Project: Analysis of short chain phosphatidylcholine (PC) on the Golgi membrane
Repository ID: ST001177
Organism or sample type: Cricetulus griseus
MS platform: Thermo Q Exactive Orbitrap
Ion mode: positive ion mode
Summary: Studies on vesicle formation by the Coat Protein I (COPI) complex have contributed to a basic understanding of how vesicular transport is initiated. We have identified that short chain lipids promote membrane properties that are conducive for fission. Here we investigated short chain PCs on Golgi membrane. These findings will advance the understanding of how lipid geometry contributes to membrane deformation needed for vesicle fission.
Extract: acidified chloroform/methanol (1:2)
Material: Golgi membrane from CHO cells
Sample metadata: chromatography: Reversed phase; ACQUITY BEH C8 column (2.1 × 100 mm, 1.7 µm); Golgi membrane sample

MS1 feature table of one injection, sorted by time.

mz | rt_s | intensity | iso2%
522.3922 | 866 | 1.4e6 | -
697.2928 | 866 | 5.9e5 | -
615.3584 | 866 | 5.7e5 | -
411.2893 | 866 | 5.2e5 | -
463.4144 | 866 | 4.6e5 | -
409.3668 | 866 | 4.1e5 | -
705.4045 | 866 | 3.5e5 | -
201.0546 | 868 | 1.1e6 | -
407.2944 | 868 | 8.8e5 | -
393.3343 | 868 | 7.2e5 | -
447.2870 | 868 | 5.5e5 | -
650.5572 | 868 | 4.5e5 | -
510.4515 | 868 | 4.3e5 | -
293.2837 | 868 | 4.2e5 | -
351.2319 | 868 | 4.2e5 | -
653.3370 | 869 | 4.1e6 | -
369.2426 | 869 | 2.2e6 | -
695.3837 | 869 | 8.8e5 | -
669.3322 | 869 | 8.0e5 | -
381.3152 | 869 | 7.5e5 | -
607.4975 | 869 | 7.3e5 | -
627.3580 | 869 | 6.6e5 | -
669.5880 | 869 | 5.7e5 | -
423.3829 | 869 | 5.0e5 | -
341.2363 | 869 | 5.0e5 | -
423.2517 | 869 | 4.9e5 | 32
613.3782 | 869 | 4.7e5 | -
408.3322 | 869 | 4.5e5 | -
549.3786 | 869 | 3.4e5 | -
397.3101 | 871 | 1.8e6 | -
233.1535 | 871 | 1.6e6 | -
545.3876 | 871 | 1.1e6 | -
458.3263 | 871 | 8.1e5 | -
405.2999 | 871 | 4.0e5 | -
343.2698 | 871 | 3.3e5 | -
381.3359 | 871 | 3.3e5 | -
357.2649 | 872 | 3.7e5 | -
409.3101 | 873 | 4.5e6 | -
621.3109 | 873 | 2.3e6 | -
583.3996 | 873 | 2.1e6 | 8
353.2474 | 873 | 1.9e6 | -
395.2581 | 873 | 1.0e6 | -
455.3154 | 873 | 7.6e5 | -
443.3161 | 873 | 6.5e5 | -
297.1849 | 873 | 6.5e5 | -
241.1222 | 873 | 5.7e5 | -
381.2423 | 873 | 5.4e5 | -
655.2828 | 873 | 5.1e5 | -
359.2214 | 873 | 4.5e5 | -
363.3252 | 873 | 4.0e5 | -
653.3013 | 873 | 3.6e5 | -
341.2110 | 873 | 3.4e5 | -
351.3256 | 875 | 3.8e6 | -
673.5284 | 875 | 2.9e6 | -
441.3000 | 875 | 2.6e6 | -
737.3940 | 875 | 1.8e6 | -
329.2421 | 875 | 9.1e5 | -
600.4264 | 875 | 7.8e5 | -
339.2317 | 875 | 6.1e5 | -
391.3564 | 875 | 4.8e5 | -
347.2938 | 875 | 4.8e5 | -
564.4390 | 875 | 4.5e5 | -
395.2942 | 875 | 4.1e5 | -
333.3151 | 875 | 4.0e5 | -
383.3517 | 875 | 4.0e5 | -
739.4062 | 875 | 3.8e5 | -
323.3307 | 875 | 3.6e5 | -
319.2993 | 875 | 3.4e5 | -
447.4195 | 875 | 3.3e5 | -
639.3892 | 876 | 1.2e6 | -
465.4303 | 876 | 1.1e6 | -
521.3480 | 876 | 3.9e5 | -
509.8871 | 878 | 5.8e5 | -
391.3183 | 878 | 5.7e5 | -
429.3000 | 878 | 4.7e5 | -
622.2603 | 878 | 4.0e5 | -
357.2424 | 878 | 3.3e5 | -
360.3234 | 879 | 2.8e6 | -
447.3811 | 879 | 1.4e6 | -
679.3817 | 879 | 1.4e6 | -
481.2925 | 879 | 5.7e5 | -
625.5880 | 879 | 5.3e5 | -
377.3404 | 879 | 4.7e5 | -
405.3346 | 879 | 4.3e5 | -
695.5095 | 879 | 4.0e5 | -
625.3780 | 879 | 4.0e5 | -
551.3920 | 879 | 3.9e5 | -
440.3369 | 879 | 3.9e5 | -
495.3834 | 879 | 3.7e5 | -
311.1640 | 879 | 3.4e5 | -
711.3783 | 881 | 1.6e6 | -
562.1642 | 881 | 1.4e6 | -
321.3151 | 881 | 9.7e5 | -
596.3868 | 881 | 8.8e5 | -
578.1386 | 881 | 7.6e5 | -
407.3511 | 881 | 5.4e5 | -
728.4049 | 881 | 4.3e5 | -
297.2786 | 881 | 3.7e5 | -
465.2977 | 881 | 3.7e5 | -
423.3461 | 882 | 1.3e6 | -
475.3449 | 882 | 6.4e5 | -
940.1965 | 883 | 3.1e6 | 12
489.3127 | 883 | 5.8e5 | -
945.1518 | 883 | 3.9e5 | -
440.3727 | 883 | 3.9e5 | -
496.8608 | 885 | 1.6e6 | -
370.3676 | 885 | 5.6e5 | -
368.2974 | 885 | 4.4e5 | -
992.7144 | 885 | 3.7e5 | -
703.3498 | 886 | 4.7e6 | 11
768.4364 | 886 | 3.7e6 | 9
651.3574 | 886 | 1.9e6 | 7
335.3307 | 886 | 1.2e6 | -
796.4676 | 886 | 8.9e5 | 19
668.3837 | 886 | 6.2e5 | -
487.1638 | 886 | 5.3e5 | -
341.3048 | 886 | 4.4e5 | -
417.1590 | 886 | 3.4e5 | -
726.4258 | 888 | 3.9e6 | 10
515.3287 | 888 | 1.5e6 | -
469.3312 | 888 | 8.2e5 | -
411.2893 | 888 | 6.6e5 | -
719.3238 | 888 | 5.1e5 | -
375.3238 | 888 | 3.8e5 | -
439.3205 | 889 | 5.0e6 | 4
885.3681 | 889 | 5.9e5 | -
393.3724 | 891 | 3.6e6 | -
673.2931 | 891 | 2.0e6 | 7
397.3099 | 891 | 1.0e6 | -
467.3499 | 891 | 8.0e5 | -
545.3871 | 891 | 7.3e5 | -
474.4521 | 891 | 3.7e5 | -
665.3734 | 891 | 3.5e5 | -
240.2684 | 892 | 1.4e6 | -
369.2424 | 892 | 1.0e6 | -
422.3623 | 892 | 8.9e5 | -
353.2474 | 892 | 7.0e5 | -
343.1902 | 892 | 7.0e5 | -
678.2486 | 892 | 5.4e5 | -
297.1848 | 892 | 4.3e5 | -
287.1276 | 892 | 3.8e5 | -
399.3259 | 892 | 3.7e5 | -
721.3990 | 893 | 8.2e5 | -
596.4886 | 895 | 4.7e6 | 8
627.3940 | 895 | 8.3e5 | -
677.3733 | 895 | 4.7e5 | -
551.2486 | 895 | 3.5e5 | -
569.3847 | 895 | 3.5e5 | -
701.6193 | 896 | 4.5e6 | 13
355.2266 | 896 | 6.2e5 | -
456.4046 | 896 | 5.5e5 | -
661.5280 | 896 | 4.6e5 | -
681.6507 | 898 | 1.2e6 | -
387.1930 | 898 | 4.8e5 | -
373.2371 | 899 | 1.1e6 | -
603.3681 | 899 | 6.6e5 | 13
559.3549 | 901 | 2.3e6 | 8
581.2455 | 901 | 1.1e6 | -
796.4679 | 901 | 1.0e6 | 11
604.4127 | 901 | 5.4e5 | -
581.3369 | 901 | 3.9e5 | -
421.3214 | 901 | 3.4e5 | -
768.4367 | 902 | 3.2e6 | -
365.3413 | 902 | 2.8e6 | -
423.2891 | 902 | 2.7e6 | -
531.3662 | 902 | 2.0e6 | -
554.4418 | 902 | 1.1e6 | -
509.3836 | 902 | 8.2e5 | -
293.2261 | 902 | 7.6e5 | -
413.3050 | 902 | 7.1e5 | -
409.2735 | 902 | 6.0e5 | -
773.3920 | 902 | 5.6e5 | -
489.1435 | 902 | 4.6e5 | -
354.2553 | 902 | 4.4e5 | -
553.3479 | 902 | 4.3e5 | -
547.3400 | 902 | 3.7e5 | -
271.1538 | 902 | 3.5e5 | -
347.3307 | 902 | 3.3e5 | -
733.3993 | 904 | 2.5e6 | 13
750.4264 | 904 | 6.5e5 | -
464.3734 | 905 | 1.5e6 | -
437.3971 | 905 | 5.7e5 | -
383.3307 | 905 | 5.1e5 | -
531.0349 | 905 | 3.4e5 | -
454.4254 | 905 | 3.3e5 | -
385.2372 | 906 | 1.3e6 | -
908.5886 | 906 | 7.0e5 | -
588.4475 | 906 | 5.8e5 | -
266.2840 | 906 | 4.3e5 | -
674.4309 | 906 | 3.4e5 | -
379.3181 | 908 | 4.4e6 | 3
629.3733 | 908 | 2.2e6 | 8
281.2837 | 908 | 7.6e5 | -
503.3833 | 908 | 4.8e5 | -
711.3788 | 909 | 1.9e6 | 9
383.2215 | 909 | 9.4e5 | -
275.1640 | 909 | 4.2e5 | -
327.1590 | 911 | 6.3e5 | -
642.4366 | 912 | 2.6e6 | 9
641.3734 | 912 | 2.5e6 | -
954.2126 | 912 | 2.3e6 | 14
625.4101 | 912 | 1.7e6 | 7
505.3525 | 912 | 1.7e6 | -
484.3786 | 912 | 1.1e6 | -
461.3025 | 912 | 6.2e5 | -
959.1680 | 912 | 6.1e5 | -
592.3879 | 912 | 5.7e5 | -
686.4316 | 912 | 4.1e5 | -
402.3940 | 912 | 3.8e5 | -
982.2437 | 912 | 3.3e5 | -
441.2980 | 914 | 4.1e6 | 3
426.3115 | 914 | 1.5e6 | -
381.2422 | 914 | 1.4e6 | -
670.4681 | 914 | 9.1e5 | -
487.3419 | 914 | 8.9e5 | -
385.2947 | 914 | 6.6e5 | -
695.3837 | 914 | 5.5e5 | -
594.4731 | 914 | 4.9e5 | -
354.2553 | 914 | 4.5e5 | -
465.3767 | 914 | 4.3e5 | -
579.2273 | 914 | 3.7e5 | -
580.2346 | 914 | 3.3e5 | -
712.4110 | 914 | 3.3e5 | -
457.2715 | 915 | 5.7e5 | -
437.3414 | 915 | 3.7e5 | -
365.2476 | 915 | 3.6e5 | -
502.3894 | 915 | 3.6e5 | -
637.3058 | 916 | 7.5e5 | -
439.3204 | 916 | 6.6e5 | -
665.3729 | 916 | 5.9e5 | -
571.2249 | 916 | 5.4e5 | -
423.4196 | 918 | 9.9e5 | -
439.2845 | 918 | 9.0e5 | -
284.2946 | 918 | 6.4e5 | -
429.3727 | 918 | 4.7e5 | -
295.2994 | 918 | 4.1e5 | -
343.2994 | 918 | 4.0e5 | -
489.3607 | 918 | 3.7e5 | -
477.4667 | 918 | 3.5e5 | -
582.4368 | 918 | 3.4e5 | -
292.2031 | 918 | 3.3e5 | -
709.5364 | 919 | 2.8e6 | 11
524.4675 | 919 | 1.3e6 | -
438.3939 | 919 | 1.3e6 | -
424.3779 | 919 | 8.1e5 | -
427.3201 | 919 | 7.4e5 | -
311.2943 | 919 | 4.7e5 | -
654.4596 | 922 | 2.5e6 | -
483.3470 | 922 | 1.9e6 | -
436.6419 | 922 | 1.4e6 | -
389.3398 | 924 | 3.5e5 | -
569.3846 | 924 | 3.4e5 | -
595.2813 | 925 | 4.8e6 | 4
395.2580 | 925 | 1.7e6 | -
367.3569 | 925 | 1.5e6 | -
411.3258 | 925 | 7.9e5 | -
600.2367 | 925 | 5.7e5 | -
384.3834 | 925 | 5.6e5 | -
686.4629 | 925 | 5.3e5 | -
679.3608 | 925 | 4.9e5 | -
547.4028 | 925 | 4.8e5 | -
616.2107 | 925 | 4.0e5 | -
473.3181 | 926 | 2.1e6 | 6
658.4316 | 926 | 5.6e5 | -
425.3050 | 928 | 3.2e6 | -
369.2425 | 928 | 1.3e6 | -
575.3498 | 929 | 2.3e6 | 9
663.3868 | 929 | 1.5e6 | -
459.3021 | 929 | 1.3e6 | -
409.3083 | 929 | 7.5e5 | -
485.3603 | 929 | 7.2e5 | -
325.3099 | 929 | 6.5e5 | -
620.4078 | 929 | 4.3e5 | -
597.3314 | 929 | 4.2e5 | -
455.3152 | 931 | 4.7e6 | 5
445.3674 | 931 | 2.5e6 | -
688.4464 | 931 | 1.3e6 | 13
660.4150 | 931 | 7.4e5 | -
665.3701 | 931 | 6.3e5 | -
485.3180 | 931 | 5.2e5 | -
765.4252 | 931 | 3.9e5 | -
397.3098 | 932 | 2.8e6 | -
285.2785 | 932 | 2.1e6 | -
416.4096 | 932 | 5.9e5 | -
341.2475 | 932 | 3.3e5 | -
385.3461 | 934 | 1.8e6 | -
721.3992 | 934 | 7.4e5 | -
740.4409 | 934 | 5.5e5 | -
454.4616 | 934 | 4.1e5 | -
437.4351 | 935 | 4.6e6 | 5
723.4145 | 935 | 2.9e6 | 9
683.3137 | 935 | 1.0e6 | -
489.3130 | 935 | 5.7e5 | -
725.3244 | 935 | 5.1e5 | -
650.4756 | 935 | 3.9e5 | -
478.3887 | 935 | 3.5e5 | -
482.4931 | 935 | 3.5e5 | -
341.3047 | 936 | 5.2e6 | -
521.3474 | 936 | 3.2e6 | -
437.3602 | 936 | 8.9e5 | -
512.1981 | 936 | 5.5e5 | -
323.2941 | 936 | 4.9e5 | -
445.1198 | 938 | 3.3e6 | 22
433.3311 | 938 | 2.3e6 | -
520.5086 | 938 | 8.3e5 | -
711.3783 | 938 | 7.6e5 | -
700.5719 | 938 | 4.8e5 | -
224.0624 | 938 | 3.8e5 | -
283.0475 | 938 | 3.7e5 | -
407.3130 | 938 | 3.7e5 | -
225.0601 | 938 | 3.4e5 | -
968.2279 | 939 | 4.2e6 | 15
670.4678 | 939 | 3.2e6 | 9
281.0509 | 939 | 2.7e6 | -
223.0634 | 939 | 2.6e6 | -
238.0777 | 939 | 2.5e6 | -
505.3525 | 939 | 2.3e6 | -
596.2238 | 939 | 1.7e6 | 22
297.0822 | 939 | 1.3e6 | -
551.1650 | 939 | 1.2e6 | 30
429.0886 | 939 | 1.2e6 | 20
225.0427 | 939 | 1.2e6 | -
512.1830 | 939 | 1.2e6 | -
311.0977 | 939 | 1.1e6 | -
300.0604 | 939 | 1.0e6 | -
301.0580 | 939 | 8.6e5 | -
285.0093 | 939 | 7.6e5 | -
673.3991 | 939 | 7.6e5 | -
973.1827 | 939 | 7.2e5 | -
661.5278 | 939 | 6.4e5 | -
682.5615 | 939 | 5.8e5 | -
465.3921 | 939 | 5.7e5 | -
415.0364 | 939 | 5.6e5 | -
359.0281 | 939 | 5.0e5 | -
282.0497 | 939 | 4.8e5 | -
595.2226 | 939 | 4.6e5 | -
351.3620 | 939 | 4.4e5 | -
505.4617 | 939 | 4.3e5 | -
520.3333 | 939 | 4.2e5 | -
598.4900 | 939 | 4.0e5 | -
451.4142 | 939 | 3.9e5 | -
536.2187 | 939 | 3.6e5 | -
479.4459 | 939 | 3.4e5 | -
385.2945 | 941 | 9.3e5 | -
722.5802 | 941 | 8.4e5 | -
349.3463 | 941 | 6.5e5 | -
383.3306 | 941 | 5.3e5 | -
757.9522 | 941 | 4.9e5 | -
505.3080 | 942 | 4.9e6 | 7
236.0714 | 942 | 3.6e5 | -
395.3509 | 942 | 3.3e5 | -
460.4358 | 944 | 1.9e6 | -
705.4043 | 944 | 1.1e6 | -
597.4880 | 944 | 8.8e5 | -
463.3781 | 944 | 5.3e5 | -
445.3805 | 944 | 4.2e5 | -
683.4200 | 944 | 4.2e5 | -
679.3881 | 944 | 3.8e5 | -
439.2841 | 944 | 3.4e5 | -
538.1447 | 945 | 1.7e6 | 35
717.5543 | 945 | 1.1e6 | -
379.3566 | 945 | 1.1e6 | -
370.2502 | 945 | 1.0e6 | -
405.3723 | 945 | 5.4e5 | -
652.4657 | 945 | 5.1e5 | -
677.4951 | 945 | 4.8e5 | -
611.4303 | 945 | 4.0e5 | -
311.1639 | 945 | 3.5e5 | -
685.3293 | 945 | 3.5e5 | -
521.1181 | 946 | 3.5e6 | 30
623.3942 | 946 | 2.0e6 | -
658.4315 | 946 | 2.0e6 | 11
641.4048 | 946 | 1.3e6 | -
522.3507 | 946 | 1.1e6 | -
494.8814 | 946 | 1.0e6 | -
650.2919 | 946 | 9.6e5 | -
503.3375 | 946 | 9.1e5 | -
523.4719 | 946 | 8.2e5 | -
573.4876 | 946 | 6.8e5 | -
259.1690 | 946 | 6.4e5 | -
493.4615 | 946 | 4.8e5 | -
561.4878 | 946 | 4.6e5 | -
536.3665 | 946 | 4.4e5 | -
687.5434 | 946 | 4.1e5 | -
695.3838 | 946 | 4.1e5 | -
685.4309 | 946 | 3.6e5 | -
673.5280 | 948 | 1.3e6 | -
708.4806 | 948 | 9.3e5 | -
925.0537 | 948 | 5.6e5 | -
783.3779 | 948 | 5.2e5 | -
435.3126 | 948 | 4.7e5 | -
287.2731 | 948 | 3.8e5 | -
525.3585 | 949 | 2.0e6 | -
676.4920 | 949 | 1.2e6 | -
366.1395 | 949 | 1.1e6 | -
614.3825 | 949 | 8.0e5 | -
862.6253 | 949 | 5.9e5 | -
844.6141 | 949 | 5.9e5 | -
435.4196 | 949 | 5.9e5 | -
243.2104 | 949 | 5.0e5 | -
